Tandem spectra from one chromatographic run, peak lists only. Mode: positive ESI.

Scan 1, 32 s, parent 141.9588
(67.094,69), (92.972,85), (96.072,88), (98.004,81), (100.868,101), (104.065,93), (112.021,462), (112.042,71), (113.030,1000), (126.036,365)

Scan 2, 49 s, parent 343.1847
(138.092,84), (183.113,142), (186.089,96), (198.116,69), (243.132,92), (246.116,85), (284.125,81), (285.137,206), (341.178,107), (343.185,1000)

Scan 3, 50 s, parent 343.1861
(143.081,79), (155.115,70), (183.111,111), (186.087,84), (197.093,70), (243.133,94), (284.128,107), (285.136,208), (341.178,95), (343.185,1000)

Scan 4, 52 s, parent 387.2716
(146.092,422), (157.111,431), (175.114,416), (186.088,427), (200.108,477), (243.135,443), (258.109,422), (288.198,544), (385.198,836), (387.273,1000)

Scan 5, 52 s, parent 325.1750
(101.060,203), (125.071,408), (130.088,209), (160.080,251), (177.103,216), (205.097,233), (225.122,1000), (225.168,241), (227.104,264), (325.176,650)

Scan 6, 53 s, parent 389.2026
(129.102,140), (146.090,149), (196.097,126), (197.102,175), (212.100,143), (225.168,178), (231.171,147), (387.182,184), (387.269,152), (389.201,1000)

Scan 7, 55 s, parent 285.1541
(110.069,292), (114.065,553), (129.102,292), (168.074,307), (178.098,385), (179.116,317), (183.112,562), (197.127,373), (283.166,1000), (285.156,425)

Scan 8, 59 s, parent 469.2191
(120.079,155), (180.096,77), (188.067,111), (208.086,78), (239.076,84), (264.126,79), (273.127,159), (351.160,124), (467.207,83), (469.215,1000)

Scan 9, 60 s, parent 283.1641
(114.067,291), (126.058,221), (154.090,232), (165.101,250), (166.082,200), (182.079,363), (183.110,832), (197.127,418), (222.122,225), (283.164,1000)

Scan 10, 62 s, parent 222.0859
(103.055,193), (107.059,418), (108.068,836), (120.080,996), (121.082,163), (134.059,895), (166.085,166), (185.080,1000), (186.089,992), (187.091,182)

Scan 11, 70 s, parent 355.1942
(208.097,122), (211.126,115), (222.117,163), (223.122,116), (240.125,118), (253.130,141), (254.128,132), (255.146,117), (353.180,1000), (355.197,873)

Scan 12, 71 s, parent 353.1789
(101.061,100), (110.073,101), (120.081,202), (136.075,103), (190.081,89), (222.117,116), (234.119,83), (253.130,194), (335.165,85), (353.180,1000)

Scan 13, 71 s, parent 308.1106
(120.081,1000), (129.100,336), (144.082,375), (156.080,377), (166.085,447), (174.092,322), (177.102,332), (211.106,604), (262.084,317), (289.143,332)

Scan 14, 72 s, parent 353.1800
(96.057,90), (101.059,106), (120.082,162), (136.077,146), (166.085,140), (222.120,142), (253.129,270), (335.156,91), (351.151,115), (353.179,1000)

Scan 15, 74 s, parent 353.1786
(120.081,99), (136.077,105), (196.111,90), (207.113,61), (222.122,68), (240.133,75), (253.130,169), (337.176,59), (351.153,79), (353.181,1000)

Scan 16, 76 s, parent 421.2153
(101.056,437), (120.081,354), (129.102,481), (136.073,404), (150.057,372), (214.106,564), (249.155,330), (253.157,467), (271.160,358), (304.138,1000)

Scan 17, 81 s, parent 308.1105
(120.080,245), (139.076,232), (144.078,196), (153.060,180), (188.068,1000), (198.099,216), (206.080,263), (288.090,225), (289.140,178), (306.137,682)

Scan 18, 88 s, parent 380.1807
(120.081,1000), (136.076,463), (137.083,254), (144.080,231), (156.073,232), (166.085,254), (219.149,482), (334.143,217), (360.112,221), (378.120,529)

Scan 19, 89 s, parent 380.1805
(110.070,276), (120.080,750), (129.100,230), (136.076,421), (144.081,197), (192.100,279), (201.123,226), (268.084,193), (360.103,177), (378.119,1000)

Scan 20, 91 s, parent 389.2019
(152.070,81), (182.085,88), (188.091,90), (198.111,121), (227.051,93), (299.171,446), (300.172,132), (301.175,84), (387.146,70), (389.203,1000)

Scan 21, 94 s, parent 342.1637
(132.085,318), (136.077,694), (178.081,296), (182.083,284), (185.094,327), (196.096,371), (209.106,282), (214.102,446), (340.152,280), (342.166,1000)

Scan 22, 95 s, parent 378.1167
(120.081,203), (129.100,88), (136.073,206), (180.065,102), (182.086,109), (192.104,140), (288.082,109), (360.104,181), (375.185,89), (378.117,1000)

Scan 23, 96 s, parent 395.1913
(120.080,1000), (136.073,807), (169.096,405), (176.106,503), (180.101,317), (192.101,379), (205.089,329), (231.117,369), (267.018,293), (297.146,287)

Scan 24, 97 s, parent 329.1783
(101.064,182), (110.069,172), (130.089,184), (166.084,178), (187.146,168), (210.112,580), (211.114,374), (240.112,166), (283.176,245), (329.181,1000)

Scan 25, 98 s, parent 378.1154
(109.065,186), (120.080,252), (136.074,316), (153.074,198), (162.091,186), (166.059,183), (233.071,191), (240.127,192), (360.111,221), (378.117,1000)

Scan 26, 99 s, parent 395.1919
(120.079,1000), (136.076,677), (176.104,305), (192.099,370), (209.066,296), (216.066,241), (219.149,361), (295.128,250), (329.013,270), (393.158,265)

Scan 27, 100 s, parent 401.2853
(127.040,294), (157.107,371), (183.148,282), (187.105,282), (210.110,309), (225.172,735), (271.169,322), (288.201,358), (399.210,1000), (401.289,604)

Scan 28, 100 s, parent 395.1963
(119.053,345), (120.080,1000), (136.076,403), (176.102,355), (188.066,248), (219.146,560), (245.123,277), (249.161,295), (279.107,271), (285.029,275)

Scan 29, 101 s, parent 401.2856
(116.072,375), (183.149,522), (200.132,282), (218.118,282), (225.172,897), (287.129,392), (299.161,336), (384.263,287), (399.214,816), (401.286,1000)

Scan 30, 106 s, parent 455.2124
(128.109,187), (130.086,211), (179.082,183), (195.075,583), (196.081,238), (223.069,1000), (245.112,423), (253.118,193), (264.117,187), (311.122,246)

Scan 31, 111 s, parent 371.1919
(129.104,69), (192.103,81), (221.094,65), (237.133,71), (242.111,71), (250.117,64), (283.138,94), (342.153,132), (369.207,85), (371.192,1000)

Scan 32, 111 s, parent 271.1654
(136.073,273), (137.080,181), (154.085,201), (163.005,185), (168.101,175), (180.099,205), (204.115,255), (243.085,183), (253.155,169), (271.164,1000)

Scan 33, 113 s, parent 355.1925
(110.071,200), (136.075,177), (152.106,222), (167.053,139), (181.093,126), (197.126,137), (202.059,154), (214.116,140), (254.131,138), (355.198,1000)

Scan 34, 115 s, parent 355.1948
(120.075,157), (129.102,207), (136.075,198), (141.102,180), (196.098,182), (211.111,188), (218.122,161), (236.126,183), (293.157,177), (355.197,1000)

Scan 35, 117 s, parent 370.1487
(129.100,435), (130.083,533), (136.077,609), (186.113,611), (200.100,448), (229.143,448), (251.136,470), (270.091,451), (296.145,448), (342.153,1000)

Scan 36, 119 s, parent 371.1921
(129.101,317), (192.095,212), (197.158,221), (200.104,631), (208.097,234), (342.155,549), (343.158,251), (369.187,241), (369.221,226), (371.191,1000)

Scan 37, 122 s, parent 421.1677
(144.081,173), (156.103,123), (166.090,148), (188.069,165), (213.132,127), (228.093,161), (243.067,144), (244.101,142), (375.210,139), (421.170,1000)

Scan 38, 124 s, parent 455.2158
(116.071,181), (166.051,141), (167.087,150), (187.110,148), (195.074,608), (223.070,1000), (224.071,173), (240.128,152), (294.146,146), (322.139,184)

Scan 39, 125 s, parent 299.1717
(110.072,257), (140.068,454), (157.135,287), (159.089,251), (164.082,273), (171.011,299), (240.124,255), (253.138,257), (281.158,347), (299.170,1000)

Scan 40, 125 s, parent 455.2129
(116.071,172), (185.166,146), (187.105,126), (195.077,458), (223.070,1000), (245.115,119), (294.144,132), (296.152,90), (438.167,86), (453.205,92)

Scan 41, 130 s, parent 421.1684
(110.072,185), (120.076,189), (152.065,167), (166.085,184), (180.059,202), (238.053,168), (256.186,154), (308.135,192), (403.153,209), (421.166,1000)

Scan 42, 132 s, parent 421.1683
(148.075,132), (162.063,178), (166.091,131), (235.057,135), (252.092,145), (256.170,130), (347.135,133), (361.155,171), (403.158,165), (421.168,1000)

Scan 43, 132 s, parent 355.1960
(152.070,76), (192.098,71), (205.051,75), (225.090,70), (244.129,66), (255.140,83), (268.119,73), (290.090,72), (353.182,66), (355.196,1000)

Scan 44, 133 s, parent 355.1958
(127.086,74), (129.106,68), (184.068,47), (191.117,52), (220.112,73), (236.129,91), (252.128,68), (255.143,135), (337.185,77), (355.198,1000)

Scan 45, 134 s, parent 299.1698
(97.076,120), (154.097,113), (156.136,150), (157.133,172), (171.111,114), (182.095,116), (184.043,115), (240.117,130), (297.177,124), (299.170,1000)

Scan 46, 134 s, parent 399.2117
(110.073,88), (155.068,114), (192.098,116), (207.109,80), (225.168,79), (262.080,79), (299.159,173), (381.191,85), (397.185,97), (399.210,1000)

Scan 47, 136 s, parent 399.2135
(110.070,112), (136.075,147), (162.054,85), (225.167,116), (251.139,88), (288.205,85), (299.156,288), (319.168,111), (384.266,105), (399.212,1000)

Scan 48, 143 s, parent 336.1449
(157.080,167), (170.057,165), (188.069,454), (200.070,1000), (201.071,353), (218.080,313), (219.084,182), (221.091,176), (240.134,171), (318.130,637)

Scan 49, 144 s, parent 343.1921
(110.070,414), (127.088,281), (138.094,331), (141.103,587), (152.068,306), (164.069,279), (186.122,551), (200.139,306), (201.119,375), (343.191,1000)

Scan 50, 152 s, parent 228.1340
(125.070,183), (126.055,194), (129.104,161), (139.028,183), (144.079,185), (169.110,165), (197.100,192), (212.039,1000), (213.038,227), (226.100,170)

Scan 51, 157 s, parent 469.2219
(129.106,305), (136.075,272), (163.090,233), (187.107,274), (237.122,210), (242.105,232), (336.119,219), (452.219,206), (467.206,387), (469.221,1000)

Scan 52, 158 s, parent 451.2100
(120.083,161), (136.074,121), (159.076,107), (211.128,83), (230.132,83), (250.111,91), (273.127,103), (333.147,111), (449.199,161), (451.209,1000)

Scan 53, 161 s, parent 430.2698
(110.073,160), (127.086,148), (143.118,1000), (171.113,418), (214.126,157), (215.141,294), (228.135,244), (293.163,278), (411.189,237), (413.175,175)

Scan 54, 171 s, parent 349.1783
(110.072,131), (129.103,86), (131.061,77), (136.077,92), (188.075,85), (231.115,891), (232.110,171), (249.126,119), (254.086,80), (349.179,1000)

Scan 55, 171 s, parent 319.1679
(101.059,127), (110.069,141), (119.061,258), (120.080,241), (203.092,89), (219.114,910), (220.114,127), (258.169,127), (317.154,82), (319.167,1000)

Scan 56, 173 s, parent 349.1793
(120.082,297), (129.104,168), (136.076,217), (143.082,226), (146.063,136), (206.094,185), (211.084,158), (231.114,517), (249.125,249), (349.180,1000)

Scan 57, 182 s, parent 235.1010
(152.064,628), (153.072,450), (178.077,1000), (179.076,278), (180.080,692), (190.066,849), (192.071,301), (205.077,699), (206.083,488), (207.092,415)

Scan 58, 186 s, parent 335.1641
(120.082,52), (135.056,148), (136.077,49), (161.096,41), (181.083,40), (199.096,123), (200.104,78), (235.109,724), (236.112,141), (335.163,1000)

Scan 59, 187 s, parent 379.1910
(120.082,357), (129.106,108), (136.077,174), (161.073,98), (178.085,152), (223.109,129), (261.125,103), (279.136,399), (280.142,108), (379.190,1000)

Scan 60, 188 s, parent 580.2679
(116.071,87), (120.082,1000), (121.086,123), (159.078,109), (187.074,232), (219.153,188), (235.108,146), (247.132,247), (263.106,92), (334.140,300)

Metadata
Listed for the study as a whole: Homo sapiens, Rattus norvegicus
Acquired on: maXis
Preparation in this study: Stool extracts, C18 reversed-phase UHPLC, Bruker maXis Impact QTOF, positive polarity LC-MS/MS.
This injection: material: stool; method: C18 RP-UHPLC, positive mode, Bruker maXis Impact
Dataset: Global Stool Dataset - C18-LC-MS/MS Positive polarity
